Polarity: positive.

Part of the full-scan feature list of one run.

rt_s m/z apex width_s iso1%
1030 834.631 5.7e1 5 -
1030 291.254 5.4e1 15 -
1030 955.815 4.5e1 5 -
1030 441.368 1.7e2 4 -
1030 438.384 1.6e2 57 -
1030 627.532 1.5e2 4 -
1030 683.555 1.4e2 5 -
1030 685.571 1.1e2 5 -
1030 678.662 1.0e2 4 -
1030 383.330 9.0e1 22 -
1030 446.338 8.9e1 26 -
1031 439.392 1.6e2 22 -
1031 525.501 1.3e2 5 -
1031 405.319 1.3e2 37 -
1031 653.552 1.3e2 11 -
1031 568.574 1.1e2 4 -
1031 514.426 1.0e2 4 -
1031 381.319 9.7e1 31 -
1031 921.730 8.5e1 9 -
1031 744.582 8.2e1 5 -
1031 511.391 7.7e1 5 -
1031 788.615 6.2e1 6 78
1031 523.388 6.1e1 4 -
1031 413.379 5.0e1 4 -
1031 336.297 4.6e1 3 -
1031 551.514 1.7e2 5 -
1031 540.534 1.2e2 33 -
1031 682.587 1.2e2 6 -
1031 407.335 1.1e2 5 -
1031 425.377 1.1e2 6 -
1031 709.594 1.1e2 8 -
1031 711.611 1.0e2 19 -
1031 383.336 7.5e1 5 -
1031 745.595 6.7e1 4 -
1031 1053.916 5.4e1 4 -
1031 1028.894 5.2e1 6 -
1031 612.187 4.3e1 5 -
1031 1119.968 4.0e1 4 -
1032 637.573 1.6e2 4 -
1032 684.587 1.6e2 14 -
